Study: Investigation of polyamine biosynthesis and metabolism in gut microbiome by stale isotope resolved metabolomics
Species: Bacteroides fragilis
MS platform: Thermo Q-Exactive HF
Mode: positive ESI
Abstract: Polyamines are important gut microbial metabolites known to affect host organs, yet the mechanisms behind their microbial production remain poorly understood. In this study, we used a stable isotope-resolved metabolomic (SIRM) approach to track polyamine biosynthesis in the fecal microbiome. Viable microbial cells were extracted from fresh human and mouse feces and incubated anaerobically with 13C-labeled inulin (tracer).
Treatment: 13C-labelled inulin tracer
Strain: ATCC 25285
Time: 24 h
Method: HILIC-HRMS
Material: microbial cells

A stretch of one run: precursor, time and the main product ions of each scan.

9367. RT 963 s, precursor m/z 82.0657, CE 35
55.055, 1000; 59.992, 75; 80.050, 100; 82.066, 738

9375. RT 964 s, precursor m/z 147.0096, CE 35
84.081, 1000; 130.086, 379

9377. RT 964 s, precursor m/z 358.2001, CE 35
191.077, 23; 212.095, 1000; 213.099, 27

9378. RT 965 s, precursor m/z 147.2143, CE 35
84.081, 1000; 85.085, 46; 130.086, 391; 131.090, 24

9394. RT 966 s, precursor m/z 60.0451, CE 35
59.061, 1000; 60.045, 80; 60.056, 44; 60.058, 14; 60.064, 36; 60.081, 12

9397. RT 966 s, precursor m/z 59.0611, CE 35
59.061, 1000

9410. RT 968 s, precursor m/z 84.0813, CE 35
55.055, 14; 56.050, 145; 67.055, 16; 82.066, 5; 84.081, 1000

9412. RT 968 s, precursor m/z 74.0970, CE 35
53.226, 18; 54.475, 17; 56.050, 73; 64.710, 20; 64.747, 24; 67.324, 22; 70.059, 22; 70.100, 18; 70.117, 23; 70.142, 25; 74.097, 1000

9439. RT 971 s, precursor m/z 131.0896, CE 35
60.045, 23; 70.066, 27; 84.081, 1000; 85.085, 181; 88.113, 27; 131.090, 68

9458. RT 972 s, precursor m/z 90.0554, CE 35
53.000, 112; 62.069, 146; 72.045, 778; 72.081, 1000

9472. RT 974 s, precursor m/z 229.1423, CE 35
60.056, 25; 98.061, 32; 99.056, 27; 141.102, 278; 142.106, 42; 168.113, 38; 169.097, 1000; 170.101, 204; 211.119, 109; 212.122, 24

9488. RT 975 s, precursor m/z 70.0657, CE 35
53.656, 15; 55.560, 18; 55.611, 14; 59.897, 15; 62.166, 14; 70.066, 1000

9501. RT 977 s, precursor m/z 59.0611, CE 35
59.061, 1000

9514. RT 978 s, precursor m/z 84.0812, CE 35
55.055, 20; 56.050, 148; 67.055, 12; 69.058, 5; 84.081, 1000

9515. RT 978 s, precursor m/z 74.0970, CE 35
50.019, 17; 53.767, 15; 54.294, 15; 56.050, 47; 59.874, 18; 69.674, 16; 70.230, 16; 74.097, 1000

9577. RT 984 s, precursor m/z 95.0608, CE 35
68.050, 33; 72.910, 5; 80.038, 22; 83.037, 6; 95.061, 1000

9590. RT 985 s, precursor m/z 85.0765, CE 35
55.055, 110; 56.050, 1000; 57.054, 64; 67.055, 106; 82.066, 49; 85.076, 259

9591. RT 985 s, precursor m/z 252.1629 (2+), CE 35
59.755, 94; 60.081, 85; 62.046, 88; 62.090, 91; 62.175, 103; 64.540, 99; 64.618, 98; 67.147, 91; 67.194, 99; 69.969, 95; 70.002, 96; 70.066, 125; 79.460, 93; 84.081, 1000; 86.778, 100; 100.076, 341; 117.103, 233; 129.102, 321; 130.087, 160; 137.231, 92; 147.113, 131; 169.097, 309; 171.853, 101; 194.085, 128; 208.060, 103; 228.171, 236; 243.158, 266; 252.163, 443; 301.663, 84; 312.106, 94; 375.225, 301; 376.231, 100; 401.983, 91; 419.883, 91; 454.372, 99; 468.117, 90

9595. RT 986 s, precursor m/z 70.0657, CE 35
68.050, 16; 70.066, 1000

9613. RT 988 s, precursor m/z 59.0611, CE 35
59.030, 6; 59.061, 1000

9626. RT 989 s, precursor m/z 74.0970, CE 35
50.861, 18; 53.200, 19; 56.050, 40; 57.420, 21; 64.595, 20; 67.307, 18; 70.166, 22; 74.097, 1000

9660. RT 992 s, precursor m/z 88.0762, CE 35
69.965, 8; 70.066, 54; 70.093, 9; 72.045, 11; 88.076, 1000

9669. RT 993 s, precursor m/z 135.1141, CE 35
51.916, 97; 57.914, 116; 74.079, 1000; 106.027, 102; 135.114, 186

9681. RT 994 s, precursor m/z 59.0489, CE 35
58.066, 6; 59.035, 6; 59.061, 1000; 59.088, 6

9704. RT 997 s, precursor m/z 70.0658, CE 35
68.050, 17; 70.066, 1000

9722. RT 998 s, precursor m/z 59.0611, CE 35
59.035, 12; 59.061, 1000; 59.086, 10

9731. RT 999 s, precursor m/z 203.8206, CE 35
61.917, 566; 62.039, 686; 62.053, 605; 62.063, 508; 67.035, 687; 67.099, 702; 75.921, 536; 112.112, 845; 126.055, 530; 129.139, 724; 141.077, 1000; 149.024, 639; 152.166, 553; 157.861, 517; 193.858, 547

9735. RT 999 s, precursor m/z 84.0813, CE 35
55.055, 17; 56.050, 141; 67.055, 17; 84.081, 1000

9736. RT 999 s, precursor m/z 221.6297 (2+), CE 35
51.045, 89; 57.411, 92; 58.066, 291; 59.544, 91; 59.601, 145; 59.662, 99; 60.031, 103; 67.104, 109; 70.066, 232; 77.697, 87; 84.045, 254; 91.055, 106; 94.173, 85; 112.087, 113; 113.112, 82; 115.087, 109; 115.750, 110; 117.304, 90; 119.049, 499; 119.495, 99; 135.044, 150; 136.590, 114; 154.061, 91; 163.039, 427; 174.554, 87; 175.119, 188; 178.123, 1000; 183.091, 95; 190.605, 93; 211.419, 97; 221.630, 547; 272.259, 92; 286.150, 154; 290.979, 98

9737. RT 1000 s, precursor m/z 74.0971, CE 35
53.006, 19; 53.299, 18; 56.050, 52; 56.679, 16; 61.860, 18; 64.376, 19; 64.444, 20; 67.088, 21; 69.675, 18; 74.097, 1000

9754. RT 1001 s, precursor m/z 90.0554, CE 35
72.045, 791; 72.081, 1000

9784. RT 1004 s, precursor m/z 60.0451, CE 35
59.035, 8; 59.061, 1000; 59.087, 10; 60.045, 79; 60.056, 455; 60.082, 15

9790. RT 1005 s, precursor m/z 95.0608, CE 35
59.911, 20; 59.916, 20; 68.050, 38; 70.059, 18; 70.061, 17; 72.908, 16; 72.930, 16; 73.001, 17; 95.061, 1000

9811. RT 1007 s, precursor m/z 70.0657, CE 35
68.050, 17; 70.066, 1000

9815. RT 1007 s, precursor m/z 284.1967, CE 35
50.984, 327; 60.016, 321; 103.859, 329; 105.017, 322; 179.844, 330; 181.097, 370; 208.108, 510; 209.092, 1000; 226.119, 391; 239.139, 493; 246.068, 306

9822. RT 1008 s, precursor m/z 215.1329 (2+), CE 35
60.056, 35; 127.087, 124; 154.097, 55; 155.081, 1000; 156.085, 154; 172.108, 26; 197.103, 162; 198.107, 32; 215.134, 179

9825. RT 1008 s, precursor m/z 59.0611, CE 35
59.061, 1000

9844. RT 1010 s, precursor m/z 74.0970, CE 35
50.062, 14; 55.190, 12; 56.050, 42; 57.574, 13; 59.769, 18; 62.089, 19; 64.550, 22; 64.606, 15; 69.928, 13; 74.097, 1000

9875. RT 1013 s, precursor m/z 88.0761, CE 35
70.066, 58; 72.045, 7; 72.912, 7; 73.023, 7; 88.076, 1000

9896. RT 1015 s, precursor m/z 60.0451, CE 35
59.061, 1000; 59.087, 7; 60.045, 81; 60.056, 256; 60.065, 42; 60.082, 17
